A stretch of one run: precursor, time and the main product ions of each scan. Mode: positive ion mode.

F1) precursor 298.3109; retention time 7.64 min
- major [over 50%]: 298.310
- moderate [15 to 50%]: 239.237 257.244
- minor [up to 15%]: 83.092 85.098 89.056 95.086 97.104 101.068 109.108 111.057 123.122 125.133 195.177 227.206 228.232 229.239 237.225 240.239 258.154 258.243 265.230 275.215 275.258 275.873 276.258 279.217 296.298

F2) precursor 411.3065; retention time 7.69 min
- major [over 50%]: 411.307
- moderate [15 to 50%]: 98.986 173.097 409.352
- minor [up to 15%]: 95.082 97.102 114.092 155.070 176.109 177.116 189.128 190.137 219.180 226.218 239.146 249.168 252.129 255.211 257.232 266.259 267.173 279.076 328.323 335.179 351.233 351.261 352.276 373.245 378.333 393.305 394.368 395.279 395.301 396.361 402.084 409.286

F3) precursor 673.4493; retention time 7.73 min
- major [over 50%]: 673.448
- minor [up to 15%]: 149.048 163.074 169.165 171.127 177.079 179.070 215.166 217.060 227.199 228.200 236.207 249.120 255.201 283.181 283.266 284.270 284.299 290.199 302.705 324.325 331.146 341.181 376.285 379.360 390.331 391.270 393.243 393.271 413.118 559.419 670.416 670.468 670.552 671.411 671.482

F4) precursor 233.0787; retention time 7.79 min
- major [over 50%]: 233.075
- minor [up to 15%]: 119.089 126.293

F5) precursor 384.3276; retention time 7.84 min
- major [over 50%]: 105.072 122.095
- moderate [15 to 50%]: 93.068 100.996 103.053 106.074 109.107 118.090 119.087 125.088 129.060 162.090 204.096 228.155 232.166 242.147 247.182 258.183 273.233 279.167 310.227 365.306 380.289 382.426
- minor [up to 15%]: 94.122 98.982 141.062 243.189 246.172 339.338 345.139

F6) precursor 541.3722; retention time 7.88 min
- major [over 50%]: 541.370
- minor [up to 15%]: 85.105 99.080 147.115 150.136 159.113 165.111 175.091 191.068 213.137 241.185 245.147 256.156 256.260 259.062 265.249 269.151 271.227 272.065 283.267 289.184 305.075 311.286 312.293 313.138 379.326 496.344 521.410 534.473 538.305 538.374 538.411 538.831 539.241 539.344 539.389

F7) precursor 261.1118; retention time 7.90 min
- major [over 50%]: 235.536

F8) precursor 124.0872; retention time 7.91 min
- major [over 50%]: 124.083
- moderate [15 to 50%]: 123.047
- minor [up to 15%]: 123.088 124.049

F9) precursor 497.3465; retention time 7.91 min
- major [over 50%]: 497.347
- minor [up to 15%]: 118.089 133.048 133.084 133.104 154.124 161.126 171.130 172.137 175.103 183.219 193.130 211.188 212.199 228.198 243.124 259.092 260.792 283.250 311.290 333.336 353.220 370.309 379.221 425.255 425.287 444.232 477.401 481.382 482.413 494.236 494.271 494.721 495.322 495.396 495.828

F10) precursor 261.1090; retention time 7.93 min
- major [over 50%]: 257.870
- moderate [15 to 50%]: 158.049

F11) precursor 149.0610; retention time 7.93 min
- major [over 50%]: 149.063
- moderate [15 to 50%]: 107.089

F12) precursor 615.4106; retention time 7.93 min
- major [over 50%]: 615.413
- moderate [15 to 50%]: 613.441
- minor [up to 15%]: 117.072 125.095 181.180 189.086 223.085 227.206 233.024 233.086 234.178 237.154 249.245 284.176 292.239 294.228 298.254 316.164 316.249 317.183 318.244 319.216 346.186 353.087 361.220 425.285 425.345 427.346 443.351 486.203 561.228 589.120 599.547 612.316 612.426 613.380

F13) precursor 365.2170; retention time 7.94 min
- major [over 50%]: 365.217
- minor [up to 15%]: 81.093 91.063 98.935 107.089 111.063 121.128 131.117 133.104 133.132 143.114 145.139 149.056 159.144 161.173 179.223 184.218 185.171 185.203 189.205 197.196 219.266 221.273 239.171 243.162 259.272 261.263 261.311 273.315 286.297 295.268 349.350 361.083 363.196 363.283 363.416

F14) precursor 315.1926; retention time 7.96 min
- major [over 50%]: 149.095
- moderate [15 to 50%]: 257.324
- minor [up to 15%]: 105.063 114.118 131.113 149.948 150.913 153.114 156.162 161.116 195.171 223.268 256.254 256.318 257.294 258.311 297.056 306.841 313.284 313.334

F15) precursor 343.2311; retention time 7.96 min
- major [over 50%]: 163.110
- moderate [15 to 50%]: 105.059 164.114
- minor [up to 15%]: 91.080 139.142 163.964 165.214 183.140 227.176 247.299 292.144 339.886 340.677 340.864 341.014

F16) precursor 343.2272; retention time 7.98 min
- major [over 50%]: 163.111
- moderate [15 to 50%]: 105.060 164.105 341.333
- minor [up to 15%]: 99.067 110.129 117.050 149.160 163.066 163.871 163.954 165.123 247.227 253.265 255.299 266.325 283.330 283.796 314.309 341.277

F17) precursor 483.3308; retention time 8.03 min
- major [over 50%]: 483.328
- moderate [15 to 50%]: 481.356
- minor [up to 15%]: 111.074 115.105 117.093 135.095 141.094 162.128 167.113 177.074 181.120 186.825 198.189 209.127 219.158 221.194 227.173 233.167 273.176 273.254 283.258 293.208 343.244 427.330 437.234 437.367 465.359 467.368 480.306 481.272 481.402

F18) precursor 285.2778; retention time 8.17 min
- major [over 50%]: 89.060 97.103 101.099 103.076 167.145 265.239

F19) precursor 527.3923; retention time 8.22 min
- major [over 50%]: 527.388
- minor [up to 15%]: 95.051 127.075 129.067 144.098 170.116 170.140 171.106 190.118 202.033 209.091 227.123 231.105 243.085 245.087 245.134 246.128 254.248 282.275 297.204 322.238 341.253 341.307 342.311 366.323 384.356 385.337 411.292 476.370 502.428 509.346 509.391 511.373 511.403 524.375 525.394

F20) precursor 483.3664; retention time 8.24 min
- major [over 50%]: 483.369
- minor [up to 15%]: 137.060 181.113 196.113 201.179 227.203 255.220 278.212 282.255 291.117 352.279 355.318 442.336 463.287 465.375 474.923 480.412 481.400

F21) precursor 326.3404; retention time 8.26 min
- major [over 50%]: 326.342
- minor [up to 15%]: 93.066 125.133 172.173 223.156 256.269 265.253 267.258 270.290 276.122 279.757 285.279 308.122 308.193 309.265 324.255 324.307 324.382

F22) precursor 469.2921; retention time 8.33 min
- major [over 50%]: 469.295
- moderate [15 to 50%]: 467.354
- minor [up to 15%]: 95.086 109.103 153.085 153.128 197.012 198.184 203.086 215.160 239.147 263.203 281.232 282.229 305.248 342.361 347.709 353.380 394.276 423.333 449.317 450.326 450.398 451.368 467.303

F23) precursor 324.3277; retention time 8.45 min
- major [over 50%]: 324.326
- minor [up to 15%]: 98.987 127.072 153.138 211.109 256.258 267.134 287.243

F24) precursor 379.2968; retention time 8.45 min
- major [over 50%]: 98.984
- minor [up to 15%]: 80.979 88.110 98.961 109.105 116.992 149.139 191.152 198.177 212.193 239.048 239.125 240.160 243.138 243.950 267.290 295.111 362.324 377.244 377.346 377.375 379.301

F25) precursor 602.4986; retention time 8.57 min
- major [over 50%]: 226.217
- moderate [15 to 50%]: 227.216 282.269 602.497
- minor [up to 15%]: 111.084 127.102 151.116 166.097 169.092 170.149 171.129 191.101 198.177 199.182 226.130 227.166 253.189 254.240 255.228 255.259 256.237 270.253 273.231 283.253 283.285 287.184 295.230 300.154 303.235 308.315 366.132 408.382 476.363 496.444 599.409 600.450

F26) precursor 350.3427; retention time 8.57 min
- major [over 50%]: 350.339
- moderate [15 to 50%]: 98.987
- minor [up to 15%]: 95.080 98.960 116.994 128.100 151.100 184.172 193.155 211.098 239.115 239.148 240.234 276.155 281.223 293.118 348.331

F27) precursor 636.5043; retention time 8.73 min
- major [over 50%]: 171.137 199.170 227.196 255.229 636.496
- moderate [15 to 50%]: 228.206 256.235
- minor [up to 15%]: 102.091 149.068 157.148 160.128 172.110 172.139 185.066 189.111 199.127 200.153 200.175 228.104 229.206 254.990 257.229 264.257 277.201 283.253 311.299 349.263 377.316 445.356 448.427 497.197 503.369 575.441 618.475 633.473 634.474

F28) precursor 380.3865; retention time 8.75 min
- major [over 50%]: 98.984 380.389
- minor [up to 15%]: 80.963 88.111 98.965 116.996 121.104 123.126 184.174 198.183 211.104 212.206 215.104 227.221 239.091 239.143 240.239 269.266 281.995 282.286 310.319 324.325 338.329 378.263

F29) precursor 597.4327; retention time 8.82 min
- major [over 50%]: 595.451 597.434
- minor [up to 15%]: 109.105 151.081 155.113 171.135 173.157 185.115 197.160 202.173 221.109 228.206 231.218 233.233 243.176 248.117 255.167 256.230 275.174 281.248 291.161 297.092 297.159 298.248 301.206 313.199 315.171 320.189 409.337 411.349 520.747 561.484 580.541 593.469 594.466 595.162

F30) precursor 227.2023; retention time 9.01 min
- major [over 50%]: 109.098 123.083 176.963
- moderate [15 to 50%]: 169.126

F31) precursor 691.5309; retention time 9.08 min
- major [over 50%]: 227.200
- moderate [15 to 50%]: 228.204
- minor [up to 15%]: 171.138 199.170 255.231 256.235 283.263 284.269 367.360

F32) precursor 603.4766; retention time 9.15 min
- major [over 50%]: 227.201
- moderate [15 to 50%]: 171.138 283.266 412.359
- minor [up to 15%]: 157.104 172.143 199.171 227.156 228.205 255.227 284.265 317.099 317.163 318.167 319.191 411.351 411.369 413.377 414.365 600.460 601.379 601.461 603.477

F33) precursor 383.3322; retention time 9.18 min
- major [over 50%]: 383.330
- moderate [15 to 50%]: 177.165 312.318
- minor [up to 15%]: 176.993 186.190 191.168 192.184 240.054 240.129 247.233 288.181 301.296 313.311 314.303 324.249 325.289 381.338 381.380

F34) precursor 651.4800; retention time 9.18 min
- major [over 50%]: 651.480
- moderate [15 to 50%]: 337.109
- minor [up to 15%]: 117.092 130.067 131.043 133.093 173.149 180.989 199.168 200.159 211.768 227.169 227.203 228.200 229.209 240.185 248.166 251.183 256.238 263.217 279.232 283.269 289.215 327.228 335.171 338.109 369.226 370.247 426.275 505.240 507.339 599.487 615.478 648.425 649.448 649.542

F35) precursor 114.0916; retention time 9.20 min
- major [over 50%]: 114.092
- moderate [15 to 50%]: 83.052

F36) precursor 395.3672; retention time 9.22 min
- major [over 50%]: 145.101 159.116 241.202
- moderate [15 to 50%]: 108.098 133.069 134.091 147.119 151.145 159.070 159.094 161.124 173.110 173.132 178.168 185.136 195.123 199.147 207.213 209.148 221.219 227.130 228.163 247.229 253.198 255.190 255.234 274.256 289.269 290.295 304.323 315.292 352.112 354.373 377.318 393.208
- minor [up to 15%]: 297.265

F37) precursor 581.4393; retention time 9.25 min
- major [over 50%]: 581.431
- moderate [15 to 50%]: 279.237 297.245 563.511
- minor [up to 15%]: 109.101 131.085 135.123 151.112 153.134 173.135 186.155 193.110 197.101 205.158 233.208 261.225 263.257 265.257 277.192 279.155 280.242 296.274 299.252 300.304 323.298 325.284 379.366 388.292 425.399 439.304 545.426 561.462 562.408 562.473 562.507 578.483

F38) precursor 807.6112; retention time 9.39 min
- major [over 50%]: 227.199 255.231
- moderate [15 to 50%]: 171.139 228.204 256.234 311.293
- minor [up to 15%]: 173.154 199.170 281.249 283.264 284.263 309.282 312.251 312.296 359.279 387.301 804.575 807.622

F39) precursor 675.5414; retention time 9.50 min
- major [over 50%]: 227.199 255.230
- moderate [15 to 50%]: 199.170
- minor [up to 15%]: 171.138 228.173 228.203 256.235 283.259 284.271 311.295 312.299 359.259

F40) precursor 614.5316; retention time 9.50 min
- major [over 50%]: 226.217
- moderate [15 to 50%]: 227.201 254.251 255.234 282.281 283.271 614.525
- minor [up to 15%]: 165.121 178.110 198.187 227.223 229.209 233.189 243.195 252.259 254.177 254.210 256.239 257.268 281.235 282.245 283.208 284.214 284.275 310.317 311.287 324.755 356.352 376.319 377.304 404.305 426.432 432.331 432.372 559.436 611.421

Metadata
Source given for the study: environmental samples
Instrument: maXis
Material: soil swab near human cadaver
Treatment: cadaver decomposition
Setting: temperate forest facility
Method: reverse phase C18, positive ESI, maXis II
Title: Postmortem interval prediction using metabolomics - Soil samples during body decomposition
